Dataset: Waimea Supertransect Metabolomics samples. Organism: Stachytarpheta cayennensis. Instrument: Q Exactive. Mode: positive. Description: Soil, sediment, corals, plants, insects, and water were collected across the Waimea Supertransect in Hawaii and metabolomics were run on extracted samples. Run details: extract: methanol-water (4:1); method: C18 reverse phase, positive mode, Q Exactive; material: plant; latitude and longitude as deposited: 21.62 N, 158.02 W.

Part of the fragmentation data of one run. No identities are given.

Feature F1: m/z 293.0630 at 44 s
Product m/z & abundance \\
293.063 & 100 \\
149.038 & 15 \\
176.997 & 13 \\
113.000 & 10 \\
159.032 & 9 \\
231.017 & 8 \\
119.019 & 7 \\
249.152 & 7 \\
145.034 & 7 \\
220.969 & 7 \\
202.959 & 5 \\
105.022 & 5 \\
103.024 & 5 \\
101.009 & 5 \\
203.023 & 5 \\
116.986 & 4 \\
193.019 & 4 \\
189.024 & 4 \\

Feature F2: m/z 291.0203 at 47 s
Product m/z & abundance \\
157.035 & 100 \\
229.019 & 79 \\
103.024 & 59 \\
201.024 & 53 \\
173.030 & 46 \\
273.009 & 41 \\
129.040 & 41 \\
85.014 & 25 \\
183.014 & 24 \\
131.019 & 23 \\
155.019 & 21 \\
185.029 & 20 \\
211.009 & 20 \\
291.020 & 18 \\
254.998 & 18 \\
139.024 & 17 \\
175.009 & 16 \\
147.014 & 14 \\

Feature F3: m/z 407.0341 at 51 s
Product m/z & abundance \\
215.016 & 100 \\
195.050 & 26 \\
145.035 & 25 \\
239.040 & 18 \\
213.061 & 13 \\
185.066 & 12 \\
257.050 & 10 \\
127.024 & 8 \\
211.045 & 8 \\
189.024 & 8 \\
117.040 & 7 \\
113.035 & 7 \\
301.041 & 6 \\
119.019 & 6 \\
229.056 & 5 \\
187.046 & 5 \\
157.071 & 5 \\
283.030 & 4 \\

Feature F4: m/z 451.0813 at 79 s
Product m/z & abundance \\
259.017 & 100 \\
197.016 & 36 \\
161.019 & 22 \\
269.094 & 19 \\
215.052 & 15 \\
237.035 & 14 \\
187.032 & 8 \\
201.011 & 7 \\
120.987 & 6 \\
341.079 & 5 \\
154.969 & 4 \\
185.017 & 3 \\
297.089 & 3 \\
183.001 & 2 \\
163.034 & 2 \\

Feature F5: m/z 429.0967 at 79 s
Product m/z & abundance \\
237.034 & 100 \\
161.019 & 50 \\
191.029 & 11 \\
147.039 & 10 \\
229.101 & 10 \\
175.034 & 9 \\
118.972 & 5 \\
120.987 & 4 \\
237.001 & 4 \\

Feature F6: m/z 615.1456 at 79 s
Product m/z & abundance \\
249.028 & 100 \\
307.033 & 65 \\
208.997 & 40 \\
132.981 & 37 \\
423.082 & 35 \\
190.986 & 33 \\
150.991 & 32 \\
231.018 & 22 \\
147.033 & 20 \\
129.022 & 20 \\
114.971 & 18 \\
347.065 & 13 \\
205.038 & 13 \\
267.038 & 13 \\
187.028 & 9 \\
325.043 & 8 \\
289.059 & 6 \\
306.999 & 5 \\

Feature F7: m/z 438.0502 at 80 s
Product m/z & abundance \\
220.003 & 100 \\
319.982 & 62 \\
90.948 & 40 \\
290.045 & 38 \\
194.024 & 35 \\
203.000 & 34 \\
219.969 & 24 \\
173.997 & 23 \\
246.990 & 23 \\
321.998 & 23 \\
245.982 & 22 \\
247.998 & 22 \\
130.979 & 22 \\
259.998 & 21 \\
159.010 & 20 \\
131.951 & 19 \\
228.044 & 18 \\
176.013 & 18 \\

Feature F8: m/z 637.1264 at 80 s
Product m/z & abundance \\
445.064 & 100 \\
311.041 & 96 \\
369.047 & 91 \\
271.010 & 81 \\
223.062 & 51 \\
253.000 & 47 \\
293.031 & 46 \\
307.046 & 20 \\
154.963 & 18 \\
181.015 & 18 \\
387.059 & 17 \\
383.064 & 16 \\
241.072 & 15 \\
325.056 & 15 \\
329.016 & 11 \\
213.005 & 9 \\
172.974 & 9 \\
289.021 & 8 \\

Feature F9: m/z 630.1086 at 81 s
Product m/z & abundance \\
319.982 & 100 \\
220.003 & 67 \\
259.998 & 44 \\
321.997 & 40 \\
290.044 & 32 \\
245.982 & 29 \\
275.993 & 23 \\
337.993 & 22 \\
286.050 & 21 \\
362.031 & 19 \\
353.986 & 17 \\
194.024 & 16 \\
247.998 & 15 \\
291.987 & 15 \\
246.990 & 15 \\
203.001 & 14 \\
90.948 & 14 \\
173.998 & 13 \\

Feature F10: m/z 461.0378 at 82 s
Product m/z & abundance \\
323.019 & 100 \\
268.972 & 37 \\
224.982 & 35 \\
309.003 & 33 \\
194.971 & 29 \\
337.036 & 27 \\
282.988 & 27 \\
295.024 & 24 \\
399.035 & 23 \\
210.966 & 22 \\
385.020 & 21 \\
286.983 & 16 \\
309.040 & 14 \\
327.014 & 11 \\
269.043 & 8 \\
461.038 & 8 \\
243.084 & 7 \\
401.467 & 7 \\

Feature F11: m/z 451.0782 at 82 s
Product m/z & abundance \\
259.017 & 100 \\
197.016 & 32 \\
161.019 & 22 \\
237.035 & 12 \\
215.053 & 12 \\
269.094 & 11 \\
259.047 & 8 \\
277.060 & 7 \\
187.032 & 6 \\
120.988 & 5 \\
201.012 & 5 \\
241.038 & 5 \\
154.969 & 4 \\
341.079 & 3 \\
217.039 & 3 \\
197.049 & 3 \\
199.028 & 3 \\
185.016 & 3 \\

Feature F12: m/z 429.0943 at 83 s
Product m/z & abundance \\
237.035 & 100 \\
161.019 & 48 \\
147.039 & 9 \\
191.029 & 8 \\
237.000 & 6 \\
175.034 & 6 \\
118.972 & 6 \\
229.101 & 5 \\
132.987 & 4 \\
120.987 & 3 \\
217.046 & 3 \\
267.085 & 3 \\

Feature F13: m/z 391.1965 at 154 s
Product m/z & abundance \\
391.195 & 100 \\
149.023 & 69 \\
167.034 & 5 \\
296.904 & 2 \\

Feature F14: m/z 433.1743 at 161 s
Product m/z & abundance \\
433.168 & 100 \\
191.031 & 17 \\
158.996 & 14 \\
387.132 & 13 \\
369.122 & 10 \\
98.976 & 7 \\
265.068 & 7 \\
199.028 & 7 \\
363.089 & 5 \\
219.018 & 5 \\
267.090 & 5 \\
365.107 & 4 \\
177.007 & 3 \\
225.081 & 3 \\
249.080 & 3 \\
116.986 & 2 \\
271.116 & 2 \\
237.029 & 2 \\

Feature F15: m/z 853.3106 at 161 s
Product m/z & abundance \\
427.121 & 100 \\
449.178 & 55 \\
215.032 & 11 \\
371.169 & 4 \\
247.059 & 4 \\
265.067 & 3 \\
392.757 & 3 \\
164.151 & 3 \\
832.819 & 3 \\
457.065 & 3 \\
780.354 & 3 \\
534.061 & 3 \\
403.343 & 3 \\

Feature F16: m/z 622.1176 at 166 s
Product m/z & abundance \\
209.081 & 100 \\
410.029 & 48 \\
307.998 & 43 \\
275.992 & 39 \\
277.000 & 34 \\
177.055 & 20 \\
191.071 & 17 \\
263.972 & 16 \\
195.065 & 14 \\
396.035 & 11 \\
235.977 & 11 \\
378.025 & 9 \\
215.971 & 7 \\
233.982 & 7 \\
149.060 & 6 \\
322.014 & 5 \\
249.149 & 5 \\
234.990 & 5 \\

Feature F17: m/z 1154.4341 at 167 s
Product m/z & abundance \\
209.081 & 100 \\
191.070 & 27 \\
177.055 & 21 \\
195.065 & 11 \\
149.060 & 7 \\
85.029 & 3 \\

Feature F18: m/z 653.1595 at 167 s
Product m/z & abundance \\
261.028 & 100 \\
279.038 & 73 \\
219.017 & 61 \\
321.049 & 53 \\
607.154 & 40 \\
158.996 & 34 \\
411.198 & 33 \\
469.103 & 28 \\
363.062 & 20 \\
385.080 & 19 \\
185.012 & 17 \\
307.048 & 16 \\
201.008 & 15 \\
237.029 & 14 \\
571.136 & 14 \\
265.039 & 13 \\
511.111 & 13 \\
487.112 & 12 \\

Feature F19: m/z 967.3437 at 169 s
Product m/z & abundance \\
191.070 & 100 \\
209.081 & 83 \\
177.055 & 33 \\
195.065 & 25 \\
159.044 & 22 \\
149.060 & 12 \\
353.123 & 4 \\
399.144 & 4 \\
131.049 & 3 \\
203.070 & 3 \\
321.114 & 3 \\
121.065 & 2 \\

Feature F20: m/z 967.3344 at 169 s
Product m/z & abundance \\
191.070 & 100 \\
209.081 & 87 \\
177.055 & 33 \\
195.065 & 23 \\
159.044 & 18 \\
149.060 & 12 \\
399.143 & 5 \\
353.122 & 4 \\
203.070 & 3 \\
131.049 & 3 \\
121.065 & 3 \\
349.104 & 2 \\

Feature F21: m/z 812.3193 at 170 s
Product m/z & abundance \\
209.081 & 100 \\
177.055 & 27 \\
191.070 & 15 \\
195.065 & 13 \\
149.060 & 8 \\
227.091 & 2 \\

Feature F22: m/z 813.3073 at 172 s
Product m/z & abundance \\
209.081 & 100 \\
177.055 & 40 \\
191.070 & 33 \\
210.084 & 21 \\
195.065 & 18 \\
149.060 & 10 \\
178.058 & 4 \\
227.091 & 3 \\
159.044 & 3 \\
196.068 & 3 \\
192.074 & 2 \\

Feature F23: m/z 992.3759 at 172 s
Product m/z & abundance \\
209.081 & 100 \\
177.055 & 19 \\
191.070 & 14 \\
195.065 & 10 \\
149.060 & 5 \\
227.091 & 3 \\

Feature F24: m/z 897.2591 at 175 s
Product m/z & abundance \\
445.102 & 100 \\
491.107 & 62 \\
265.039 & 56 \\
427.091 & 45 \\
283.049 & 44 \\
251.022 & 44 \\
325.059 & 40 \\
307.049 & 39 \\
377.054 & 27 \\
219.017 & 22 \\
233.012 & 22 \\
223.027 & 20 \\
349.059 & 19 \\
367.068 & 15 \\
289.038 & 13 \\
199.028 & 13 \\
303.039 & 10 \\
395.067 & 9 \\

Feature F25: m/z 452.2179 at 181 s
Product m/z & abundance \\
209.081 & 100 \\
177.055 & 22 \\
195.065 & 18 \\
149.060 & 7 \\
227.091 & 2 \\

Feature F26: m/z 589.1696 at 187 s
Product m/z & abundance \\
413.141 & 100 \\
413.202 & 31 \\
411.199 & 13 \\
427.156 & 10 \\
412.201 & 8 \\
230.148 & 8 \\
251.088 & 8 \\
219.064 & 7 \\
85.029 & 7 \\
361.088 & 6 \\
229.144 & 6 \\
233.080 & 6 \\
217.048 & 5 \\
513.696 & 5 \\
81.071 & 5 \\
236.094 & 5 \\
140.912 & 4 \\
307.348 & 4 \\

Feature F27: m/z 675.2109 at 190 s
Product m/z & abundance \\
451.143 & 100 \\
675.211 & 59 \\
387.182 & 20 \\
625.178 & 13 \\
265.110 & 9 \\
450.134 & 9 \\
168.066 & 7 \\
657.204 & 7 \\
297.100 & 6 \\
391.121 & 6 \\
327.161 & 5 \\
137.060 & 2 \\
419.118 & 2 \\
607.780 & 2 \\
163.075 & 2 \\

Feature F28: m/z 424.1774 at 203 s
Product m/z & abundance \\
209.081 & 100 \\
177.055 & 25 \\
195.065 & 17 \\
149.060 & 8 \\
169.086 & 4 \\
227.127 & 3 \\
191.070 & 3 \\
135.044 & 2 \\

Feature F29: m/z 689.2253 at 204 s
Product m/z & abundance \\
451.143 & 100 \\
689.226 & 78 \\
387.183 & 18 \\
265.109 & 10 \\
327.161 & 8 \\
177.055 & 6 \\
83.086 & 5 \\
163.039 & 5 \\
85.029 & 4 \\
391.123 & 4 \\
297.101 & 4 \\
141.018 & 4 \\
149.059 & 4 \\
338.147 & 4 \\
157.158 & 3 \\
461.938 & 3 \\
129.827 & 3 \\
237.251 & 3 \\

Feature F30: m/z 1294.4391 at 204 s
Product m/z & abundance \\
163.039 & 100 \\
319.117 & 75 \\
301.107 & 36 \\
283.096 & 24 \\
325.091 & 18 \\
255.101 & 8 \\
337.128 & 6 \\
85.029 & 5 \\
265.086 & 5 \\
145.028 & 5 \\
465.175 & 3 \\
135.044 & 3 \\
309.096 & 3 \\
97.029 & 3 \\
181.049 & 2 \\
164.042 & 2 \\
273.112 & 2 \\
269.081 & 2 \\

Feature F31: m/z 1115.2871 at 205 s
Product m/z & abundance \\
469.113 & 100 \\
163.039 & 73 \\
451.102 & 36 \\
121.029 & 21 \\
315.050 & 20 \\
325.092 & 10 \\
97.029 & 5 \\
269.044 & 5 \\
289.070 & 5 \\
287.055 & 4 \\
145.029 & 4 \\
85.029 & 3 \\
645.144 & 3 \\
181.050 & 3 \\
313.070 & 2 \\
135.044 & 2 \\

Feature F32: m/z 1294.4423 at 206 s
Product m/z & abundance \\
163.039 & 100 \\
319.118 & 77 \\
301.107 & 35 \\
283.097 & 20 \\
325.092 & 17 \\
255.102 & 7 \\
85.029 & 5 \\
337.128 & 5 \\
265.086 & 4 \\
145.029 & 3 \\
97.029 & 3 \\
135.044 & 3 \\
129.055 & 3 \\
309.096 & 2 \\
465.175 & 2 \\
181.050 & 2 \\
307.082 & 2 \\
164.042 & 2 \\

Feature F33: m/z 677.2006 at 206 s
Product m/z & abundance \\
677.202 & 100 \\
286.047 & 94 \\
285.039 & 51 \\
383.113 & 31 \\
287.055 & 17 \\
257.045 & 12 \\
531.144 & 12 \\
633.216 & 9 \\
163.075 & 8 \\
373.141 & 6 \\
232.071 & 4 \\
81.070 & 4 \\
85.029 & 4 \\
314.905 & 4 \\
357.821 & 4 \\
219.815 & 3 \\
271.043 & 3 \\
256.983 & 3 \\

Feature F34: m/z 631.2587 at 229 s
Product m/z & abundance \\
631.266 & 100 \\
455.225 & 41 \\
261.182 & 21 \\
437.207 & 20 \\
423.235 & 20 \\
235.042 & 13 \\
439.230 & 13 \\
421.220 & 12 \\
405.225 & 11 \\
407.240 & 9 \\
419.203 & 9 \\
199.021 & 8 \\
217.032 & 7 \\
403.209 & 7 \\
233.027 & 7 \\
613.247 & 6 \\
155.031 & 5 \\
245.187 & 5 \\

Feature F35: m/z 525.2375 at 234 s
Product m/z & abundance \\
507.220 & 100 \\
481.241 & 96 \\
463.230 & 66 \\
489.210 & 40 \\
445.220 & 32 \\
289.053 & 24 \\
439.231 & 21 \\
437.178 & 20 \\
393.187 & 19 \\
287.038 & 18 \\
243.047 & 15 \\
277.178 & 15 \\
227.054 & 10 \\
245.063 & 9 \\
421.218 & 9 \\
395.167 & 9 \\
259.168 & 6 \\
403.210 & 4 \\

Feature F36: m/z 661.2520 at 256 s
Product m/z & abundance \\
619.240 & 100 \\
661.250 & 67 \\
559.219 & 34 \\
618.232 & 16 \\
472.175 & 16 \\
556.194 & 12 \\
587.216 & 11 \\
431.171 & 8 \\
629.225 & 8 \\
531.225 & 6 \\
457.149 & 6 \\
497.181 & 4 \\
558.216 & 4 \\
444.183 & 4 \\
517.206 & 3 \\
590.235 & 2 \\
504.201 & 2 \\
309.689 & 2 \\

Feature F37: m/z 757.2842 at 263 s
Product m/z & abundance \\
757.288 & 100 \\
271.060 & 32 \\
331.062 & 15 \\
739.273 & 13 \\
259.078 & 6 \\
203.052 & 4 \\
387.213 & 4 \\
280.193 & 3 \\
690.646 & 3 \\
95.086 & 3 \\
101.864 & 3 \\
187.784 & 3 \\

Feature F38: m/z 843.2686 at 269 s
Product m/z & abundance \\
429.137 & 100 \\
229.047 & 74 \\
437.121 & 39 \\
197.021 & 14 \\
405.095 & 14 \\
231.063 & 13 \\
373.068 & 13 \\
199.037 & 8 \\
217.048 & 6 \\
644.845 & 5 \\
301.070 & 5 \\
286.044 & 5 \\
377.104 & 5 \\
300.115 & 5 \\
429.831 & 4 \\
217.188 & 4 \\
215.145 & 4 \\

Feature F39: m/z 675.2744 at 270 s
Product m/z & abundance \\
675.266 & 100 \\
497.183 & 14 \\
643.241 & 11 \\
644.247 & 9 \\
304.769 & 6 \\
657.252 & 6 \\
566.823 & 5 \\
384.281 & 5 \\

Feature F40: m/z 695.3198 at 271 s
Product m/z & abundance \\
695.314 & 100 \\
467.187 & 14 \\
469.205 & 13 \\
448.277 & 13 \\
255.158 & 9 \\
268.162 & 5 \\
119.086 & 5 \\
624.097 & 5 \\
575.899 & 5 \\
256.162 & 5 \\
163.110 & 4 \\
211.134 & 4 \\
81.071 & 4 \\
92.124 & 4 \\

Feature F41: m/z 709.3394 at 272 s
Product m/z & abundance \\
709.340 & 100 \\
481.203 & 13 \\
469.204 & 11 \\
350.241 & 11 \\
85.029 & 8 \\
133.101 & 7 \\
107.086 & 6 \\
602.065 & 5 \\
196.109 & 5 \\
252.161 & 5 \\
119.086 & 5 \\
358.760 & 5 \\
209.080 & 5 \\
225.756 & 4 \\

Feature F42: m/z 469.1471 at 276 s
Product m/z & abundance \\
245.078 & 100 \\
229.047 & 47 \\
469.146 & 37 \\
437.120 & 29 \\
217.083 & 29 \\
451.136 & 22 \\
405.093 & 17 \\
198.029 & 15 \\
213.052 & 14 \\
231.063 & 11 \\
423.141 & 10 \\
373.068 & 9 \\
197.021 & 8 \\
377.100 & 7 \\
419.109 & 7 \\
391.116 & 7 \\
395.146 & 7 \\
199.037 & 5 \\

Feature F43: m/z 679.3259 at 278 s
Product m/z & abundance \\
679.321 & 100 \\
451.193 & 16 \\
469.204 & 12 \\
573.553 & 6 \\
203.940 & 6 \\
388.306 & 6 \\
79.055 & 5 \\
81.034 & 5 \\

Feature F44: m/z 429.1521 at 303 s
Product m/z & abundance \\
191.070 & 100 \\
397.128 & 33 \\
159.044 & 32 \\
221.081 & 31 \\
189.055 & 27 \\
190.062 & 25 \\
365.102 & 25 \\
217.047 & 10 \\
175.039 & 6 \\
193.086 & 6 \\
161.059 & 6 \\
347.090 & 6 \\
337.106 & 4 \\
207.065 & 4 \\
379.117 & 3 \\
277.085 & 3 \\
165.091 & 3 \\
319.097 & 3 \\

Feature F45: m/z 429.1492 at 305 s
Product m/z & abundance \\
191.070 & 100 \\
221.081 & 31 \\
397.128 & 29 \\
190.062 & 28 \\
189.054 & 26 \\
159.044 & 24 \\
365.102 & 23 \\
217.047 & 11 \\
347.092 & 6 \\
193.086 & 6 \\
161.060 & 5 \\
337.106 & 5 \\
175.039 & 5 \\
207.065 & 3 \\
131.049 & 3 \\
379.118 & 3 \\
249.073 & 3 \\
305.080 & 3 \\

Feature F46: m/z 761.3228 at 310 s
Product m/z & abundance \\
321.049 & 100 \\
293.054 & 42 \\
261.028 & 38 \\
170.997 & 35 \\
715.324 & 29 \\
455.105 & 29 \\
158.996 & 27 \\
279.040 & 26 \\
317.179 & 18 \\
275.044 & 15 \\
437.099 & 15 \\
98.976 & 15 \\
189.007 & 14 \\
321.015 & 11 \\
219.018 & 9 \\
185.013 & 9 \\
177.007 & 8 \\
201.007 & 8 \\

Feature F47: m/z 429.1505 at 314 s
Product m/z & abundance \\
191.070 & 100 \\
159.044 & 32 \\
189.055 & 29 \\
190.062 & 29 \\
221.081 & 28 \\
397.128 & 27 \\
365.102 & 23 \\
217.047 & 12 \\
347.092 & 6 \\
161.060 & 6 \\
175.039 & 5 \\
193.086 & 5 \\
337.106 & 4 \\
249.073 & 4 \\
379.118 & 4 \\
277.086 & 3 \\
305.080 & 3 \\
207.066 & 3 \\

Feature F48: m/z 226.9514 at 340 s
Product m/z & abundance \\
90.977 & 100 \\
177.055 & 21 \\
195.065 & 16 \\
149.060 & 15 \\
209.081 & 12 \\
158.964 & 9 \\
121.065 & 6 \\
135.044 & 4 \\
131.049 & 3 \\
161.970 & 3 \\
114.957 & 3 \\
163.003 & 3 \\
84.960 & 3 \\
107.049 & 2 \\
167.070 & 2 \\
144.992 & 2 \\

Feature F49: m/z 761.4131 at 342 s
Product m/z & abundance \\
761.408 & 100 \\
467.188 & 16 \\
477.090 & 12 \\
535.290 & 11 \\
725.185 & 7 \\
85.029 & 6 \\
507.503 & 6 \\
243.082 & 5 \\
446.863 & 5 \\

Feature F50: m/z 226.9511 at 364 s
Product m/z & abundance \\
90.977 & 100 \\
177.055 & 18 \\
195.065 & 15 \\
149.060 & 14 \\
209.081 & 9 \\
158.964 & 8 \\
121.065 & 5 \\
135.044 & 4 \\
83.050 & 3 \\
163.003 & 2 \\
84.960 & 2 \\
131.049 & 2 \\

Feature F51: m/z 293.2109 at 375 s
Product m/z & abundance \\
275.201 & 100 \\
293.210 & 71 \\
81.070 & 61 \\
133.101 & 61 \\
137.096 & 59 \\
105.070 & 43 \\
119.086 & 38 \\
107.086 & 36 \\
95.086 & 35 \\
93.070 & 35 \\
151.112 & 27 \\
91.055 & 26 \\
109.102 & 26 \\
159.117 & 26 \\
165.091 & 25 \\
121.102 & 25 \\
79.055 & 25 \\
147.117 & 24 \\

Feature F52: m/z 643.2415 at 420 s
Product m/z & abundance \\
583.219 & 100 \\
643.246 & 83 \\
555.223 & 36 \\
496.169 & 19 \\
441.191 & 17 \\
468.178 & 9 \\
467.173 & 7 \\
469.185 & 6 \\
615.247 & 6 \\
309.686 & 3 \\
309.718 & 3 \\
439.139 & 3 \\
192.010 & 3 \\
269.117 & 2 \\
449.987 & 2 \\
621.945 & 2 \\
112.948 & 2 \\
205.129 & 2 \\

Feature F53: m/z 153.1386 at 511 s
Product m/z & abundance \\
153.139 & 100 \\
89.002 & 15 \\
117.960 & 6 \\
112.018 & 6 \\
98.008 & 3 \\
101.012 & 3 \\
135.970 & 3 \\
140.975 & 2 \\
100.014 & 1 \\
112.087 & 1 \\
79.997 & 1 \\
118.968 & 1 \\
125.107 & 1 \\
118.960 & 1 \\
111.092 & 1 \\
88.005 & 1 \\

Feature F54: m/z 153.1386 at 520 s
Product m/z & abundance \\
153.139 & 100 \\
89.002 & 12 \\
117.960 & 6 \\
112.018 & 5 \\
101.012 & 3 \\
98.008 & 3 \\
135.970 & 3 \\
140.976 & 2 \\
100.015 & 1 \\
112.087 & 1 \\
118.968 & 1 \\
88.005 & 1 \\
79.997 & 1 \\
111.067 & 1 \\
115.964 & 1 \\
111.080 & 1 \\

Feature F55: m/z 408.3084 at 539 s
Product m/z & abundance \\
81.019 & 100 \\
250.177 & 94 \\
94.027 & 35 \\
221.175 & 27 \\
266.172 & 26 \\
150.089 & 17 \\
178.120 & 16 \\
164.105 & 14 \\
192.136 & 14 \\
122.058 & 13 \\
206.151 & 13 \\
108.042 & 12 \\
136.074 & 12 \\
248.163 & 9 \\
220.168 & 6 \\
309.720 & 5 \\
179.129 & 5 \\
236.162 & 4 \\

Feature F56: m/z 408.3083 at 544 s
Product m/z & abundance \\
250.178 & 100 \\
81.019 & 64 \\
94.027 & 30 \\
266.173 & 26 \\
221.175 & 22 \\
164.105 & 16 \\
206.152 & 15 \\
136.074 & 15 \\
178.120 & 13 \\
150.089 & 12 \\
192.136 & 11 \\
248.162 & 11 \\
236.162 & 7 \\
108.042 & 6 \\
122.057 & 6 \\
267.148 & 5 \\
165.111 & 5 \\
137.082 & 5 \\

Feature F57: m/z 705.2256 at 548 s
Product m/z & abundance \\
583.205 & 100 \\
561.224 & 85 \\
627.195 & 27 \\
605.209 & 12 \\
129.004 & 5 \\
376.049 & 5 \\
169.003 & 5 \\
438.725 & 4 \\
140.067 & 4 \\
132.905 & 4 \\
88.092 & 4 \\

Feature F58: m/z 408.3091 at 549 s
Product m/z & abundance \\
250.178 & 100 \\
81.019 & 93 \\
94.027 & 37 \\
221.175 & 28 \\
266.172 & 21 \\
164.105 & 20 \\
178.120 & 19 \\
150.089 & 19 \\
206.152 & 15 \\
192.137 & 14 \\
136.074 & 12 \\
108.043 & 11 \\
220.168 & 9 \\
122.058 & 7 \\
236.163 & 7 \\
286.873 & 5 \\
266.148 & 4 \\
137.082 & 4 \\

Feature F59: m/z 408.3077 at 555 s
Product m/z & abundance \\
250.178 & 100 \\
81.019 & 87 \\
94.027 & 34 \\
206.152 & 23 \\
150.089 & 22 \\
221.175 & 19 \\
266.173 & 19 \\
164.105 & 18 \\
178.121 & 17 \\
192.136 & 15 \\
136.074 & 13 \\
248.163 & 11 \\
108.042 & 11 \\
122.058 & 10 \\
236.162 & 8 \\
220.166 & 7 \\
250.204 & 6 \\
131.868 & 4 \\

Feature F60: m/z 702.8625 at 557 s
Product m/z & abundance \\
226.951 & 100 \\
158.964 & 54 \\
90.977 & 43 \\
362.925 & 19 \\
430.915 & 3 \\
309.692 & 3 \\
294.939 & 3 \\
277.222 & 2 \\

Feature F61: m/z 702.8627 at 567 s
Product m/z & abundance \\
226.951 & 100 \\
158.964 & 48 \\
90.977 & 36 \\
362.926 & 14 \\
430.912 & 4 \\
619.525 & 2 \\

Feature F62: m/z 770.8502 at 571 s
Product m/z & abundance \\
226.951 & 100 \\
158.964 & 45 \\
90.977 & 35 \\
362.925 & 17 \\
430.914 & 6 \\
294.941 & 3 \\
98.884 & 2 \\
227.757 & 2 \\
564.782 & 2 \\

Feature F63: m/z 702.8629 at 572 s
Product m/z & abundance \\
226.951 & 100 \\
158.964 & 49 \\
90.977 & 39 \\
362.927 & 15 \\
294.939 & 4 \\
430.911 & 3 \\

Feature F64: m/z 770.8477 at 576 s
Product m/z & abundance \\
226.951 & 100 \\
158.964 & 55 \\
90.977 & 39 \\
362.926 & 17 \\
430.913 & 6 \\
294.937 & 3 \\

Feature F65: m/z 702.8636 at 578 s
Product m/z & abundance \\
226.951 & 100 \\
158.964 & 53 \\
90.977 & 40 \\
362.925 & 15 \\
430.915 & 5 \\
294.939 & 4 \\

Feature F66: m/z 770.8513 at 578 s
Product m/z & abundance \\
226.951 & 100 \\
158.964 & 52 \\
90.977 & 39 \\
362.926 & 17 \\
430.912 & 7 \\
294.939 & 3 \\

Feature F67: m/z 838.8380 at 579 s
Product m/z & abundance \\
226.951 & 100 \\
158.964 & 46 \\
90.977 & 31 \\
362.926 & 20 \\
430.914 & 14 \\
294.938 & 2 \\
498.900 & 2 \\

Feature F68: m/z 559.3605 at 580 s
Product m/z & abundance \\
559.360 & 100 \\
249.109 & 60 \\
305.137 & 13 \\
218.920 & 11 \\
90.977 & 7 \\
211.133 & 5 \\
524.404 & 5 \\
226.952 & 5 \\
314.278 & 5 \\
194.126 & 4 \\
313.271 & 4 \\
82.946 & 4 \\
193.122 & 4 \\
493.545 & 3 \\
227.128 & 3 \\
158.965 & 3 \\
81.034 & 3 \\
285.172 & 3 \\

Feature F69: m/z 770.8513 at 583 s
Product m/z & abundance \\
226.951 & 100 \\
158.964 & 47 \\
90.977 & 37 \\
362.926 & 14 \\
430.912 & 10 \\
294.939 & 4 \\

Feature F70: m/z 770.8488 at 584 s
Product m/z & abundance \\
226.951 & 100 \\
158.964 & 54 \\
90.977 & 36 \\
362.926 & 17 \\
430.913 & 7 \\
294.939 & 4 \\

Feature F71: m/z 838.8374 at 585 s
Product m/z & abundance \\
226.951 & 100 \\
158.964 & 51 \\
90.977 & 31 \\
362.926 & 19 \\
430.914 & 15 \\
294.939 & 4 \\

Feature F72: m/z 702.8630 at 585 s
Product m/z & abundance \\
226.951 & 100 \\
158.964 & 55 \\
90.977 & 43 \\
362.926 & 18 \\
430.914 & 5 \\
294.938 & 4 \\

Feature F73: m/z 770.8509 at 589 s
Product m/z & abundance \\
226.951 & 100 \\
158.964 & 52 \\
90.977 & 43 \\
362.926 & 18 \\
430.912 & 7 \\
294.940 & 4 \\

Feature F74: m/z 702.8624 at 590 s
Product m/z & abundance \\
226.951 & 100 \\
158.964 & 51 \\
90.977 & 40 \\
362.926 & 16 \\
294.938 & 4 \\
430.912 & 4 \\
